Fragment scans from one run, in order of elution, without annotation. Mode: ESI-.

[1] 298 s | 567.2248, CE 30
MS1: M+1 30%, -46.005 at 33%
{"mz_array": [161.9587, 411.3168], "intensity_array": [697, 999]}

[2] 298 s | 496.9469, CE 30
{"mz_array": [113.1865, 219.7155, 416.9911], "intensity_array": [161, 300, 999]}

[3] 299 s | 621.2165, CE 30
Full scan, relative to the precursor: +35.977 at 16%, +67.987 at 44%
{"mz_array": [127.0012], "intensity_array": [999]}

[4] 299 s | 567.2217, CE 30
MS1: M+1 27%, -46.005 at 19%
{"mz_array": [180.9558, 251.6309], "intensity_array": [999, 733]}

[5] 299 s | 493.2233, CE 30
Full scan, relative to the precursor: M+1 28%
{"mz_array": [281.2161, 293.1752, 325.2014], "intensity_array": [154, 999, 607]}

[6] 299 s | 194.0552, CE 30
{"mz_array": [134.0324, 135.0429], "intensity_array": [999, 417]}

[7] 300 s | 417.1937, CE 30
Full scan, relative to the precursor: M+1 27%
{"mz_array": [341.1385], "intensity_array": [999]}

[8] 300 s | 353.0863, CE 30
{"mz_array": [135.0477, 191.0570], "intensity_array": [414, 999]}

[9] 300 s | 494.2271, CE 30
{"mz_array": [294.1826], "intensity_array": [999]}

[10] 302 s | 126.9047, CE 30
{"mz_array": [126.9029], "intensity_array": [999]}

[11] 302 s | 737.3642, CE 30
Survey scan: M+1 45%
{"mz_array": [293.2122, 397.1363, 415.1442], "intensity_array": [999, 478, 798]}

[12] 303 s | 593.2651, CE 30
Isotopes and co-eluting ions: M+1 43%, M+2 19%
{"mz_array": [225.0068, 593.2638], "intensity_array": [216, 999]}

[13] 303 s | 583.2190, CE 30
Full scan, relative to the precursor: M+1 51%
{"mz_array": [375.0721], "intensity_array": [999]}

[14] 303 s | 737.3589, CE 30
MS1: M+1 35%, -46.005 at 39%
{"mz_array": [293.2124, 397.1353, 415.1404, 415.1508], "intensity_array": [999, 655, 274, 203]}

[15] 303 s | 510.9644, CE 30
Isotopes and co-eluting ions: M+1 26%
{"mz_array": [431.0077], "intensity_array": [999]}

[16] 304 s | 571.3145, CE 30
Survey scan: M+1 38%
{"mz_array": [280.0007], "intensity_array": [999]}

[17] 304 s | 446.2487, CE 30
{"mz_array": [215.9339], "intensity_array": [999]}

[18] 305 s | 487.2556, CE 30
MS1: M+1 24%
{"mz_array": [400.2632], "intensity_array": [999]}

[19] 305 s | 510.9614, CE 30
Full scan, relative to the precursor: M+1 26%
{"mz_array": [313.0312, 431.0063], "intensity_array": [372, 999]}

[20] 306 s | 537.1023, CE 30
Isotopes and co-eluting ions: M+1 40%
{"mz_array": [375.0688], "intensity_array": [999]}

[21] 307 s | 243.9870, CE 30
{"mz_array": [242.0226], "intensity_array": [999]}

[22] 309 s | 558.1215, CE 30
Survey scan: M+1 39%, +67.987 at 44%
{"mz_array": [456.7296], "intensity_array": [999]}

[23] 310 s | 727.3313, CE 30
{"mz_array": [159.4567, 310.0652], "intensity_array": [999, 963]}

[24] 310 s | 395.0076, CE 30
{"mz_array": [315.0524], "intensity_array": [999]}

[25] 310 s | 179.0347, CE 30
{"mz_array": [135.0441], "intensity_array": [999]}

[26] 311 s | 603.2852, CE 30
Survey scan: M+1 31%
{"mz_array": [161.0237, 603.2859], "intensity_array": [999, 708]}

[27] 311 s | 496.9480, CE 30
{"mz_array": [314.0450, 416.9924], "intensity_array": [687, 999]}

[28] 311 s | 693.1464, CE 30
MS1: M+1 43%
{"mz_array": [339.0550], "intensity_array": [999]}

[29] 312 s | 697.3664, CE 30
{"mz_array": [111.9935, 697.3675], "intensity_array": [61, 999]}

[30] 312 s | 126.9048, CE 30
{"mz_array": [126.9046], "intensity_array": [999]}

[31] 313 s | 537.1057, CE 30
{"mz_array": [173.9659, 201.0155, 375.0712], "intensity_array": [131, 325, 999]}

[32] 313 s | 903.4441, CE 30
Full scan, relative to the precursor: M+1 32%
{"mz_array": [903.4426], "intensity_array": [999]}

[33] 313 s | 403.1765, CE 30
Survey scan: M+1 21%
{"mz_array": [147.0459, 253.1195], "intensity_array": [999, 610]}

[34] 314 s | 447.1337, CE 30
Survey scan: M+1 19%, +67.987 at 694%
{"mz_array": [447.1358], "intensity_array": [999]}

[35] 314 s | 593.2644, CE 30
{"mz_array": [121.0287, 209.0457, 593.2653], "intensity_array": [387, 500, 999]}

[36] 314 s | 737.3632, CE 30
{"mz_array": [293.2141, 397.1302, 397.1407, 415.1448], "intensity_array": [999, 602, 263, 578]}

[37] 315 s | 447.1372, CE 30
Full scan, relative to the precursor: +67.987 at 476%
{"mz_array": [447.1345], "intensity_array": [999]}

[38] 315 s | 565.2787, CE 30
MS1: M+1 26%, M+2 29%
{"mz_array": [173.1887], "intensity_array": [999]}

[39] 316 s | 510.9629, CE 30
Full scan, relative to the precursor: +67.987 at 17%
{"mz_array": [313.0357, 431.0049], "intensity_array": [239, 999]}

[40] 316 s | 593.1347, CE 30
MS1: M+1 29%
{"mz_array": [121.0299, 209.0451], "intensity_array": [401, 999]}

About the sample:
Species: Ipomoea batatas
Instrument: Shimadzu LCMS-9030
Run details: method: reversed-phase C18, negative mode, Shimadzu LCMS-9030 qTOF; strain: Atacama; material: leaves; extract: 80% methanol; number: 2
Dataset: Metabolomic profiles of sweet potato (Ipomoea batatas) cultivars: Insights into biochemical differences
